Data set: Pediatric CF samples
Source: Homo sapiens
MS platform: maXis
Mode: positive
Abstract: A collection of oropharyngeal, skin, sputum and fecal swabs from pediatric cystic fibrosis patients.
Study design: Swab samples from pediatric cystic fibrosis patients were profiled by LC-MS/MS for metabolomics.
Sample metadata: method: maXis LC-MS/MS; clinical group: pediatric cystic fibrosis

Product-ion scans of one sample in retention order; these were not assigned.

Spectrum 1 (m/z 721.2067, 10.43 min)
strong (>30%): 117.0916 157.1238 175.1313 233.1732 283.2630 505.3349
medium (5-30%): 115.0760 186.1236 215.1420 273.1939 284.2690 291.2163 302.2073 337.1032 349.2516 389.2461 407.3000 447.2948 563.3718 621.4121 679.4703 719.4945

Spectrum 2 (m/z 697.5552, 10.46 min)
strong (>30%): 695.5424 697.5547
medium (5-30%): 107.0822 108.0858 111.0789 137.0983 165.0912 191.1091 235.0930 289.1459 323.1342 327.2856 328.2099 387.2467 416.2068 467.9738 694.5103
weak (<5%): 282.2387 359.2257 415.2115 431.3210 676.4908

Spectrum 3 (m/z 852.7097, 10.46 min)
strong (>30%): 283.2625 284.2650
medium (5-30%): 89.0577 133.0836 183.2139 213.1832 395.7506 567.4407 848.6630 849.5786 849.6838 850.5638 852.7040
weak (<5%): 157.1244 195.1149 233.1598 243.2027 255.2345 473.3653 713.5346 721.6111 850.6509

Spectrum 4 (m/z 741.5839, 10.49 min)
strong (>30%): 741.5820
medium (5-30%): 147.1161 309.2768 383.3230 603.5347 605.4554 621.4242 738.5904 739.4775 739.5648
weak (<5%): 201.1599 215.1664 247.0867 289.1204 290.7230 296.2843 306.2468 355.2734 357.1972 437.3468 512.4423 739.7097

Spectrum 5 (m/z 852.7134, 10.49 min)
strong (>30%): 283.2631
medium (5-30%): 93.0693 165.1655 183.2123 199.1648 239.1503 284.2682 309.2406 538.2655 565.4036 663.4825 782.5804 849.6150 850.6070 850.6906 852.7203
weak (<5%): 158.9611 180.1279 285.2673 303.2214 625.4438 849.6580

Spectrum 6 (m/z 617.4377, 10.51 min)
strong (>30%): 311.2932 333.1678 617.4374
medium (5-30%): 160.1390 175.1532 183.1707 219.0555 255.2293 265.2579 269.2380 309.2757 310.2733 334.1732 335.1821 335.2144 343.2084 353.2660 359.2185 441.3201 615.4312
weak (<5%): 129.0889 195.1309

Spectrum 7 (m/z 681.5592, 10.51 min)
strong (>30%): 337.1003 365.1342 681.5587
medium (5-30%): 199.1691 338.1072 366.1376 679.4851
weak (<5%): 284.2670 367.1438 398.2682

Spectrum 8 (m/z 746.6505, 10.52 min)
strong (>30%): 309.2805 310.2787
medium (5-30%): 133.0894 157.1221 177.1122 184.0699 283.0352 311.2950 335.2278 335.3007 337.1039 337.2172 351.2097 437.3023 678.6027 725.8306 743.4883 743.5595 743.6238 744.5063 744.5510 744.5922

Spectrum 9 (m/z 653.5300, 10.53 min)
strong (>30%): 337.1026 653.5294
medium (5-30%): 338.1028 651.5118
weak (<5%): 339.1060

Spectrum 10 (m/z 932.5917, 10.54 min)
strong (>30%): 393.0057 395.0206 411.0207 413.0344 467.0791 469.0945 470.1000 523.1439 525.1572 655.2983 711.3564 712.3657
medium (5-30%): 169.1223 396.0250 414.0376 451.0799 468.0760 526.1672 581.2151 582.2186 599.2413 841.4935

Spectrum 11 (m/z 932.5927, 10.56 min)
strong (>30%): 395.0226 413.0306 469.0978 525.1597 581.2171
medium (5-30%): 393.0041 396.0292 397.0285 411.0160 414.0352 451.0838 467.0855 470.0950 524.1446 526.1588 599.2428 655.3022 663.3245 711.3538 841.4932 929.6632 929.7219

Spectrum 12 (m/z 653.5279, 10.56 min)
strong (>30%): 337.1038 653.5304
medium (5-30%): 338.1051 651.5178
weak (<5%): 411.3611

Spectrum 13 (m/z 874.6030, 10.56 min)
strong (>30%): 186.1225 215.1426 244.1620 389.2524 447.2896 563.3785 871.1226 871.6305 872.1310 872.6014 874.6017
medium (5-30%): 117.0938 157.1211 175.1344 273.1901 561.4152 564.3807 621.4172 622.4177 679.4572 737.4993 873.0959

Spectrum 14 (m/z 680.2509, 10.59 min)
strong (>30%): 337.1038 365.1344
medium (5-30%): 283.2637 338.1069 366.1370
weak (<5%): 199.1665 284.2666 367.1404 677.4925

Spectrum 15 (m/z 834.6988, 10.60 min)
strong (>30%): 309.2771
medium (5-30%): 310.2798 831.5897 831.6802 834.7055
weak (<5%): 307.2672 311.2840 520.4106 653.5715 831.6388

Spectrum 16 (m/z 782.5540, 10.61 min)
strong (>30%): 108.0849 115.0739 117.0916 157.1228 175.1318 186.1221 233.1726 389.2483 447.2904 505.3359 737.4988 782.5539
medium (5-30%): 215.1461 291.2182 349.2602 438.2759 496.3226 496.8244 563.3755 621.4138 679.4610 779.5690

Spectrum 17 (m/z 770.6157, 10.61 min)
strong (>30%): 770.6169
medium (5-30%): 149.0988 283.2669 284.2569 513.3580 767.4660 767.5417
weak (<5%): 109.0673 117.0927 157.1188 175.1328 187.1521 255.2307 285.2651 337.1090 411.3592 456.3123 563.3645 727.4788 766.5966 767.6057 768.6154

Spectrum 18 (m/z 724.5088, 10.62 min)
strong (>30%): 117.0902 157.1196 175.1309 186.1216 215.1433 233.1732 244.1628 273.1837 283.2611 284.2645 291.2176 389.2477 438.2878 447.2928 496.3300 505.3326 563.3761 621.4206 657.4453 679.4562 720.6296 721.6312

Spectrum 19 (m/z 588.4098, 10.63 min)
strong (>30%): 117.0934 175.1331 186.1199 301.1428 307.1852 380.2445 389.2512 390.2504 397.3404 398.3491 411.3590 447.2919 449.2903 505.3267 563.3696 585.4122 586.4078
medium (5-30%): 199.1660 233.1756 244.1620 371.2425 561.3651

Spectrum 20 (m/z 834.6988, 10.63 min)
strong (>30%): 309.2765
medium (5-30%): 133.0866 310.2810 519.3988 634.5703 831.6169 834.7012
weak (<5%): 311.2792 365.1369 517.3768 547.4074 652.5764 831.5651 831.6812 832.6813

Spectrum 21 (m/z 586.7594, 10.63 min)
strong (>30%): 175.1350 301.1400 389.2467 397.3431 398.3549 411.3635 412.3584 447.2888 505.3300 563.3722
medium (5-30%): 115.0728 117.0916 209.1169 233.1733 255.1558 273.1857 331.2004 409.2718 423.3614 467.8160 564.3668 583.4617

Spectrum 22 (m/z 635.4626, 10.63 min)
strong (>30%): 211.0944 617.4449 635.4630
medium (5-30%): 93.0663 141.0914 177.1250 199.1687 212.1008 223.0952 239.1964 283.2621 295.1314 337.1084 590.3959 617.6422 618.4515 619.4557 632.4383 633.4405 633.5496
weak (<5%): 162.1364 253.1450

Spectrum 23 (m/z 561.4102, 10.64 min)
strong (>30%): 561.4113
medium (5-30%): 275.1232 559.5095
weak (<5%): 81.0689 124.0838 147.1141 155.0156 165.1287 211.1676 214.1838 221.1280 227.2002 249.1113 255.2312 257.2461 282.2762 288.9544 293.1291 305.1719 307.2245 338.0979 559.3812

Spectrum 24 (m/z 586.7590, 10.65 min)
strong (>30%): 397.3421 411.3621 447.2921
medium (5-30%): 108.0852 115.0725 117.0914 175.1297 233.1725 255.1523 295.2217 301.1421 389.2454 390.2521 398.3432 409.2727 412.3646 438.2869 445.2782 505.3322 506.3383 563.3608 563.3899

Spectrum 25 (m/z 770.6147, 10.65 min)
strong (>30%): 770.6154
medium (5-30%): 175.1319 184.0762 227.2009 233.1725 260.2401 273.1859 283.2664 284.2637 285.2635 305.2183 325.1971 337.1019 351.1697 365.1357 397.3798 398.3452 485.2929 629.4884 767.5914 768.5317 768.5970

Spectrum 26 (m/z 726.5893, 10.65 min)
strong (>30%): 117.0896 175.1318 409.2634 447.2891 505.3321 679.4570 726.5911
medium (5-30%): 157.1206 186.1216 233.1714 291.2205 331.2090 371.2373 380.2385 389.2490 467.3006 495.8241 525.3505 563.3809 621.4155 723.5694 724.5505

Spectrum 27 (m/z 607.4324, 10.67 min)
strong (>30%): 607.4323
medium (5-30%): 81.0708 119.0892 133.0891 151.1082 159.1181 167.0630 177.1084 197.0771 209.1205 227.1936 227.2207 233.1060 269.2172 282.3188 289.1789 291.1615 319.1965 337.1050 338.0999 349.2236 605.4395

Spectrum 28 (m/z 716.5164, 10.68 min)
strong (>30%): 175.1315 283.2625
medium (5-30%): 108.0867 115.0754 117.0926 166.1257 233.1749 244.1691 253.1852 321.2370 365.1364 389.2522 425.3049 438.7879 447.2929 505.3341 679.4449 713.5613 714.4552 714.5414 714.5837 716.5063

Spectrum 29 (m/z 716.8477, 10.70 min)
strong (>30%): 175.1317 283.2596
medium (5-30%): 115.0837 117.0903 157.1235 215.1438 233.1737 237.1989 273.1967 291.2141 403.2497 415.3403 421.3173 425.3082 447.2863 549.4619 563.3787 582.4228 650.5717 713.4844 713.5334 714.5136

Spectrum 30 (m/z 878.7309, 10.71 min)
strong (>30%): 309.2781 875.1006 878.7351
medium (5-30%): 133.0831 177.1110 310.2798 311.2809 365.1253 395.4088 561.4125 577.3999 584.4405 874.1016 874.6069 875.6055 876.6304 876.7504
weak (<5%): 307.2575 354.3067 457.3311 809.6076 875.6687

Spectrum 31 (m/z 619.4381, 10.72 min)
strong (>30%): 617.4346 619.4407
medium (5-30%): 127.1180 139.1096 175.1535 177.1048 185.1271 191.1411 207.1405 209.0777 227.1944 239.1436 251.1263 269.2429 276.9661 283.2685 311.2914 333.1752 335.0762 358.2614 601.4479 616.4832

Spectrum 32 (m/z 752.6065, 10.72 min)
strong (>30%): 311.2939 752.6091
medium (5-30%): 135.0791 137.1001 177.1158 181.1281 297.2283 309.2842 310.2821 312.2983 343.1870 353.2281 361.2784 387.3037 397.3830 411.3840 438.2706 619.4180 749.5592 749.6191 750.5676 750.6049

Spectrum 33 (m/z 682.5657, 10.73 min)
strong (>30%): 337.1028 365.1324 366.1365 682.5656
medium (5-30%): 199.1688 338.1068 367.1396 369.2315 401.2251 679.5341 680.5648
weak (<5%): 227.2041 243.0980 261.1451 287.0873 329.2065 339.1078 361.2358 680.4971

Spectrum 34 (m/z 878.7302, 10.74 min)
strong (>30%): 309.2779 878.7288
medium (5-30%): 85.1027 177.1140 233.1721 310.2833 561.4199 614.4807 874.6053 875.1065 875.6334 876.6458 876.7072
weak (<5%): 79.0651 117.0954 175.1295 221.1293 283.1879 366.1421 601.4321 809.5742 874.1026

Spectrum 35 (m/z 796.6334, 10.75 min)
strong (>30%): 796.6339
medium (5-30%): 149.1347 177.1261 184.0734 211.1382 233.1849 239.1262 295.2440 310.2820 311.2952 315.1887 337.0992 451.3443 457.3699 597.9139 631.3725 728.6095 793.5630 793.6215 793.6934 794.5519 794.5939

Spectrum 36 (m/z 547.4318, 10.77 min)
strong (>30%): 291.1973 319.2236 547.4323
medium (5-30%): 108.0865 151.1198 186.1514 199.1734 200.1718 203.1837 233.0782 261.1468 263.1593 291.1614 320.1997 320.2378 321.2394 337.1048 338.1084 357.2702 467.3117 544.3976 545.4012

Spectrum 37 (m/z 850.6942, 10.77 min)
strong (>30%): 283.2604 307.2645 323.2569
medium (5-30%): 133.0860 217.1905 235.1333 271.2627 281.1568 284.2669 308.2631 309.2792 324.2606 337.1098 351.3040 388.3021 565.4198 783.5889 847.6025 847.7138 848.6054 848.6929 850.6904

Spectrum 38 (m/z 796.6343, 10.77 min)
strong (>30%): 796.6356
medium (5-30%): 109.1049 115.0766 133.0846 139.1089 153.1264 183.1124 217.1046 227.1981 267.1528 307.2676 310.2808 311.2879 312.2910 331.2518 365.1367 460.2755 738.5264 792.5440 793.5515 793.6680 794.5789

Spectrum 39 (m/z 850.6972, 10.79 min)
strong (>30%): 283.2638 307.2616 308.2705
medium (5-30%): 79.0553 117.0895 133.0882 157.1203 226.9482 235.1806 271.2668 309.2721 323.2582 324.2578 327.1995 338.1247 365.1470 439.3379 553.4324 565.4198 847.5832 847.6719 848.6674

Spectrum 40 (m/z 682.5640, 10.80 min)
strong (>30%): 337.1047 365.1347 366.1380 682.5665
medium (5-30%): 338.1116 367.1382 369.2459 401.2296 679.5421 680.5032
weak (<5%): 135.1192 199.1728 267.1205 339.1076 365.1830 423.2972 429.2643 611.4815 615.4919 680.9861

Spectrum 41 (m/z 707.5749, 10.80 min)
strong (>30%): 365.1357 707.5800
medium (5-30%): 311.2918 312.2960 366.1357
weak (<5%): 207.1393 309.2791 310.2765 323.3015 325.2704 329.2402 422.3510 583.9030 703.5074 704.5198 705.4936 705.5551 705.6234

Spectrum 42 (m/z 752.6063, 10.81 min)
strong (>30%): 752.6105
medium (5-30%): 108.0981 121.1012 153.0911 165.0679 195.1060 233.1505 309.2750 310.2810 311.2931 331.2253 353.2355 361.2755 444.2859 465.3290 615.4661 719.5314 749.5449 749.6115 750.5067 750.5777 750.6069

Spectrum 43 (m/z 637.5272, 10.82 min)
strong (>30%): 167.1030 199.1683 226.9596 293.1859 325.1954 337.1005 343.2262 423.3625 571.4276 634.4445 635.4923
medium (5-30%): 219.1374 222.1532 275.1594 283.2732 291.1931 295.2071 359.2165 361.2356 383.2225 424.3703 634.0791

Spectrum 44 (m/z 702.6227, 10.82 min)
strong (>30%): 309.2783
medium (5-30%): 123.0949 265.2729 288.1666 307.2576 310.2786 311.2911 312.2932 339.2936 365.1376 387.2493 415.2101 417.2253 418.2259 419.2378 545.4113 699.4816 699.5427 700.5589
weak (<5%): 121.1006 131.0737 225.1906

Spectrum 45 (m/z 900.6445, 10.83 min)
strong (>30%): 157.1227 175.1311 233.1773 244.1645 505.3263 897.6704 900.6570
medium (5-30%): 117.0927 173.1158 291.2121 299.7288 302.2086 309.2234 389.2472 447.2954 523.3774 561.3598 621.4259 896.7367 898.1725 898.6823 899.1426

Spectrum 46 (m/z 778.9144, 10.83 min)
strong (>30%): 115.0758 117.0920 157.1217 175.1343 233.1743 563.3711 679.4580
medium (5-30%): 166.1288 186.1221 206.1348 215.1490 270.7078 291.2134 331.2212 389.2733 447.2878 483.3578 496.8321 505.3355 621.4258 737.5065 775.5490

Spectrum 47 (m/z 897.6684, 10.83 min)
strong (>30%): 117.0921 157.1209 175.1325 233.1703 894.7214 895.6545 895.7230 897.6699
medium (5-30%): 87.0451 101.0946 177.1156 221.1355 283.2662 307.2633 349.2608 407.2913 447.3064 563.3668 621.4193 679.4543 764.5636 795.5430

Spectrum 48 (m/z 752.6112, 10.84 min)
strong (>30%): 752.6110
medium (5-30%): 107.0861 133.0920 146.9829 147.1135 161.0944 228.2013 235.1769 309.2871 311.2842 312.2989 313.3041 361.2678 367.2092 441.2994 453.2992 616.5116 737.4978 749.5502 749.5917 750.5514 750.5989

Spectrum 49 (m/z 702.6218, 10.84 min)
strong (>30%): 309.2780 311.2932
medium (5-30%): 184.0735 280.2555 310.2797 312.2947 319.1838 365.1318 387.2450 388.2492 417.2200 419.2886 699.4894 699.5328 700.4807 700.5471
weak (<5%): 115.0644 122.1010 135.1151 339.2856 371.1028 419.2380

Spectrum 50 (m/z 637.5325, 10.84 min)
strong (>30%): 637.5378
medium (5-30%): 121.1233 151.1160 151.1515 189.1635 199.1708 211.0969 221.1528 257.1765 283.2585 325.1945 327.2406 337.1106 343.2187 410.3417 423.3588 424.3818 571.4282 634.4400 634.5569 635.4664 635.5302

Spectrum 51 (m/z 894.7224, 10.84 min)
strong (>30%): 117.0920 157.1234 283.2659 307.2592 308.2667 323.2547
medium (5-30%): 115.0747 127.0719 133.0875 175.1306 221.1928 233.1808 291.2143 349.2507 365.1388 407.2986 505.3173 541.3990 764.5542 890.7005 891.7175 892.7200

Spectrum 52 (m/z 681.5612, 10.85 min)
strong (>30%): 337.1033 365.1354 681.5627
medium (5-30%): 284.2650 338.1074 366.1364 679.5372
weak (<5%): 199.1691 283.2557 367.1407

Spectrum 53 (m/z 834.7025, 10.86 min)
strong (>30%): 309.2792 764.5682 834.7007
medium (5-30%): 133.0823 183.2100 235.1743 310.2834 311.2849 337.0971 765.5684 765.6064 831.5772 831.6727 832.6266 832.7161
weak (<5%): 227.1742 353.3252 407.2975 549.4193 550.4403 767.4060 832.5125

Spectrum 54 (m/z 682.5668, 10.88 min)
strong (>30%): 337.1022 365.1357 366.1366 682.5669
medium (5-30%): 338.1079 367.1398 401.2295 679.5495 680.5502
weak (<5%): 183.0978 193.0883 339.1144 343.2230 359.2351

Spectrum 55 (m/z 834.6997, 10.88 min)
strong (>30%): 309.2783 764.5573
medium (5-30%): 177.1162 302.2163 310.2807 311.2856 337.0970 353.3064 429.3354 521.4017 652.5745 765.5630 766.5627 831.6776 832.6045 832.6758 834.7050
weak (<5%): 521.3603 550.4236 765.4039 831.5519 831.6042

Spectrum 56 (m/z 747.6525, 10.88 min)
strong (>30%): 309.2769
medium (5-30%): 263.2513 310.2803 311.2951 465.3398 745.5223 745.5917
weak (<5%): 184.0760 307.2669 312.2975

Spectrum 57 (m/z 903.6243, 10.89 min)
strong (>30%): 186.1222 244.1634 273.1881 900.1473 900.6445 901.1534 901.6317 903.6245
medium (5-30%): 117.0901 206.1416 215.1472 233.1711 291.2189 331.7289 563.3865 621.4196 622.4241 679.4627 737.5270 764.5632 854.5807 901.6838

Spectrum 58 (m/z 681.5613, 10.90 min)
strong (>30%): 337.1023 365.1351 681.5635
medium (5-30%): 284.2638 338.1025 366.1372 679.5463
weak (<5%): 367.1421 401.2368 643.4299

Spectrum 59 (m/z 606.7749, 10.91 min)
strong (>30%): 99.0792 115.0732 117.0896 118.0931 175.1324 186.1229 227.2007 233.1740 309.1689 319.1823 331.2047 380.2460 387.2329 389.2518 409.2701 447.2877 448.2978 505.3391 563.3809 603.4534 604.4600
medium (5-30%): 496.8376

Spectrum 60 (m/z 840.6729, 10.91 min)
strong (>30%): 227.2008 840.6683
medium (5-30%): 135.1172 187.1510 228.2022 233.1696 271.2299 315.2840 335.2142 365.1363 397.3470 495.3258 499.3373 506.4187 509.3663 525.3559 531.4195 769.3762 787.5820 837.5678 837.6339 838.6948

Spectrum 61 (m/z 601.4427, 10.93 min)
strong (>30%): 317.1702 411.3612 412.3640
medium (5-30%): 318.1768 413.3683 601.4396
weak (<5%): 319.1893

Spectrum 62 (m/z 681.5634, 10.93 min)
strong (>30%): 337.1048 365.1340 681.5612
medium (5-30%): 338.1069 366.1392 643.4318 679.5016 679.5458
weak (<5%): 283.2632 284.2634 367.1471 644.4310

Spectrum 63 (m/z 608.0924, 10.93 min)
strong (>30%): 117.0906 175.1326 186.1232 233.1722 337.1013 389.2468 447.2941 563.3781 605.4352 606.4775
medium (5-30%): 115.0761 157.1191 244.1680 313.1904 331.2270 351.7331 487.3154 503.3127 505.3319 525.3627 605.5502 606.4388
